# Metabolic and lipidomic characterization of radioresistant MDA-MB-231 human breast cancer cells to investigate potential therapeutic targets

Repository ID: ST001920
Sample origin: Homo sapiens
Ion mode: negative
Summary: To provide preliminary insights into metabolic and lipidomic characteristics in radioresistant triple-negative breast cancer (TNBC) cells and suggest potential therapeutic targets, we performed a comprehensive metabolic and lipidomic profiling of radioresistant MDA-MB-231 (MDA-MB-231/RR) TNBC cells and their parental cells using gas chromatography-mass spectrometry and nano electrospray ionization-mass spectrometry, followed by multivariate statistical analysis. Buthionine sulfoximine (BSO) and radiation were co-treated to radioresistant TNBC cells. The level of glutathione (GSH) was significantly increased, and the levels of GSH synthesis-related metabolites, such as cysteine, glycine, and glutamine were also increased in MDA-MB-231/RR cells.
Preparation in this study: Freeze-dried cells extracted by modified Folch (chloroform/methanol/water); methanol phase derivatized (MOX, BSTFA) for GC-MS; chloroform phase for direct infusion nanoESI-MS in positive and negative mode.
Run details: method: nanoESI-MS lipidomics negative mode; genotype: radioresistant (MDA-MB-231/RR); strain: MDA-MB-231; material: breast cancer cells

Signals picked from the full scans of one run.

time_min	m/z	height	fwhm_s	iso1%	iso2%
0.80	562.2	8.5e3	4	-	-
0.80	536.2	7.5e3	11	-	-
0.80	563.1	2.0e4	12	-	-
0.80	785.5	1.1e4	1	-	-
0.80	534.8	8.1e3	2	-	-
0.80	564.2	1.3e4	21	-	-
0.80	566.1	9.1e3	7	-	-
0.81	760.4	9.5e3	8	-	-
0.81	786.5	1.1e4	2	-	-
0.81	594.2	1.2e4	3	-	-
0.81	608.9	9.0e3	12	-	-
0.82	534.8	7.0e3	1	-	-
0.82	785.9	1.3e4	2	-	-
0.82	565.2	1.3e4	3	-	-
0.82	885.6	1.1e4	1	-	-
0.82	586.5	8.7e3	9	-	-
0.82	561.0	7.7e3	12	-	-
0.82	536.7	7.6e3	1	-	-
0.82	558.9	7.4e3	8	-	-
0.82	584.0	9.0e3	3	-	-
0.82	535.5	7.7e3	1	-	-
0.82	587.3	7.5e3	2	-	-
0.83	808.3	7.7e3	16	-	-
0.83	786.1	1.4e4	10	-	-
0.83	566.1	9.2e3	17	-	-
0.83	562.4	1.1e4	2	-	-
0.83	787.7	9.2e3	14	-	-
0.83	585.9	9.1e3	1	-	-
0.84	885.6	1.2e4	3	-	-
0.84	535.1	1.0e4	11	-	-
0.84	585.2	1.6e4	2	-	-
0.84	788.6	1.2e4	2	63	-
0.84	886.6	7.6e3	6	-	-
0.84	609.3	7.2e3	6	-	-
0.85	562.3	1.3e4	6	-	-
0.85	887.6	7.5e3	6	-	-
0.85	565.0	1.4e4	13	-	-
0.85	564.7	9.8e3	1	-	-
0.85	582.9	8.0e3	6	-	-
0.85	616.1	7.6e3	11	-	-
0.85	564.5	1.1e4	2	-	-
0.85	537.3	1.2e4	1	-	-
0.86	788.4	1.5e4	8	-	-
0.86	610.3	7.2e3	19	-	-
0.86	594.2	1.2e4	7	-	-
0.87	563.1	2.0e4	9	-	-
0.87	718.6	7.5e3	2	39	-
0.87	615.9	7.2e3	6	-	-
0.88	566.4	7.1e3	2	-	-
0.88	747.6	7.1e3	6	-	-
0.88	587.3	9.2e3	1	-	-
0.88	583.3	8.6e3	9	-	-
0.88	585.8	7.3e3	2	-	-
0.88	885.6	1.1e4	3	-	-
0.88	558.8	7.1e3	7	-	-
0.88	563.8	1.2e4	2	-	-
0.89	760.2	9.0e3	14	-	-
0.89	596.3	8.0e3	4	55	-
0.89	586.4	1.1e4	18	-	-
0.90	561.2	7.6e3	23	-	-
0.90	585.3	1.6e4	3	56	-
0.90	748.6	7.5e3	4	-	-
0.90	584.9	1.7e4	11	-	-
0.90	808.1	7.4e3	17	-	-
0.91	747.6	9.7e3	9	-	-
0.91	789.3	7.3e3	5	-	-
0.92	587.1	9.5e3	2	-	-
0.92	788.4	1.3e4	9	46	-
0.92	787.2	1.0e4	17	-	-
0.92	611.1	7.3e3	5	-	-
0.92	586.0	9.1e3	2	-	-
0.93	537.3	1.3e4	2	-	-
0.93	584.5	1.4e4	3	-	-
0.93	885.6	1.2e4	3	56	-
0.93	608.3	8.4e3	12	-	-
0.93	561.9	8.0e3	8	-	-
0.93	786.0	1.5e4	8	-	-
0.93	594.2	1.0e4	5	58	-
0.94	785.5	1.1e4	2	-	-
0.94	536.8	1.4e4	2	-	-
0.94	584.0	1.1e4	9	-	-
0.94	807.9	7.9e3	12	-	-
0.95	587.0	9.1e3	1	-	-
0.95	582.8	7.1e3	5	-	-
0.95	537.0	1.4e4	7	-	-
0.95	565.3	1.3e4	4	-	-
0.95	586.6	8.7e3	4	-	-
0.96	565.0	1.7e4	10	-	-
0.96	585.5	1.2e4	3	-	-
0.97	563.8	1.3e4	6	-	-
0.97	564.7	1.2e4	4	-	-
0.97	585.0	1.7e4	7	-	-
0.97	885.7	1.1e4	3	-	-
0.97	586.7	1.0e4	14	-	-
0.98	594.2	1.0e4	13	-	-
0.98	608.7	7.2e3	16	-	-
0.99	585.9	8.3e3	2	-	-
0.99	785.6	1.2e4	3	-	-
0.99	558.9	7.2e3	9	-	-
1.00	585.7	9.6e3	10	-	-
1.00	586.1	9.0e3	4	-	-
1.00	563.1	2.1e4	17	-	-
1.00	785.8	1.2e4	1	-	-
1.00	534.6	7.7e3	1	-	-
1.00	785.4	7.6e3	2	-	-
1.00	747.8	7.3e3	1	-	-
1.01	537.1	1.4e4	4	-	-
1.01	609.0	7.2e3	11	-	-
1.01	885.6	9.9e3	4	-	-
1.01	562.3	1.3e4	3	-	-
1.01	535.1	1.1e4	14	-	-
1.01	587.4	7.6e3	2	-	-
1.02	537.1	1.5e4	14	-	-
1.02	583.2	8.6e3	5	-	-
1.02	608.1	7.0e3	7	-	-
1.02	594.4	9.5e3	1	-	-
1.02	536.1	7.3e3	13	-	-
1.03	562.5	9.8e3	1	-	-
1.03	585.0	1.8e4	5	-	-
1.03	760.3	8.3e3	11	-	-
1.04	586.9	1.0e4	10	-	-
1.04	558.9	7.5e3	7	-	-
1.04	565.3	1.5e4	3	49	-
1.05	586.1	9.4e3	9	-	-
1.05	616.0	7.5e3	10	44	-
1.05	564.2	1.4e4	11	-	-
1.05	786.2	1.2e4	2	-	-
1.05	787.8	9.6e3	5	-	-
1.05	807.8	8.0e3	13	-	-
1.06	536.8	1.0e4	1	-	-
1.06	760.5	8.7e3	7	-	-
1.06	562.1	8.7e3	12	-	-
1.07	787.6	1.0e4	10	-	-
1.07	566.1	8.4e3	10	-	-
1.07	584.8	1.7e4	6	-	-
1.07	785.6	8.7e3	1	-	-
1.07	535.4	8.6e3	2	-	-
1.08	608.5	7.3e3	13	-	-
1.08	584.5	1.2e4	1	-	-
1.09	564.7	1.1e4	2	-	-
1.09	558.9	8.5e3	3	-	-
1.09	759.9	7.9e3	6	-	-
1.09	587.2	9.5e3	1	-	-
1.09	536.5	9.9e3	2	-	-
1.09	610.2	7.2e3	14	-	-
1.09	564.1	1.3e4	7	-	-
1.09	885.6	1.2e4	4	-	-
1.09	786.4	1.1e4	2	-	-
1.09	587.0	1.1e4	8	-	-
1.10	566.1	8.8e3	8	-	-
1.10	562.7	1.7e4	2	-	-
1.10	535.1	1.1e4	14	-	-
1.11	760.3	7.7e3	7	-	-
1.12	885.6	9.6e3	5	-	-
1.12	587.2	9.6e3	1	-	-
1.12	561.3	8.8e3	1	-	-
1.12	564.6	1.0e4	1	-	-
1.12	786.4	1.2e4	3	-	-
1.12	788.3	1.3e4	5	-	-
1.12	536.4	7.3e3	2	-	-
1.13	747.6	8.3e3	15	71	-
1.13	611.1	7.3e3	8	-	-
1.13	566.3	7.7e3	2	-	-
1.13	582.9	7.6e3	22	-	-
1.13	788.4	1.1e4	3	-	-
1.13	785.3	7.5e3	3	-	-
1.13	807.8	7.2e3	18	-	-
1.13	562.3	8.4e3	1	-	-
1.14	534.5	7.1e3	3	-	-
1.15	785.9	1.5e4	15	-	-
1.15	789.1	7.4e3	6	50	-
1.15	787.3	9.9e3	5	-	-
1.15	565.0	1.3e4	11	-	-
1.16	785.5	1.1e4	4	-	-
1.16	536.6	7.2e3	1	-	-
1.16	564.3	1.2e4	2	-	-
1.16	760.5	7.6e3	5	-	-
1.16	560.8	7.4e3	5	-	-
1.16	585.0	1.7e4	10	-	-
1.16	565.3	1.2e4	2	-	-
1.17	785.8	1.1e4	1	-	-
1.17	536.7	1.0e4	1	-	-
1.17	586.6	8.1e3	2	-	-
1.17	610.2	7.2e3	2	-	-
1.18	785.7	1.1e4	1	-	-
1.18	535.1	1.1e4	14	-	-
1.18	562.2	9.4e3	3	-	-
1.18	594.2	1.0e4	6	-	-
1.18	760.0	8.7e3	3	-	-
1.18	609.1	7.1e3	4	-	-
1.18	561.1	8.6e3	11	-	-
1.18	558.8	7.9e3	11	-	-
1.19	565.0	1.5e4	21	-	-
1.19	584.2	1.1e4	8	-	-
1.19	586.2	8.8e3	8	-	-
1.19	582.5	7.7e3	8	-	-
1.19	787.3	9.0e3	5	-	-
1.19	586.5	8.9e3	3	43	-
1.19	584.8	1.6e4	4	-	-
1.20	564.6	1.0e4	2	-	-
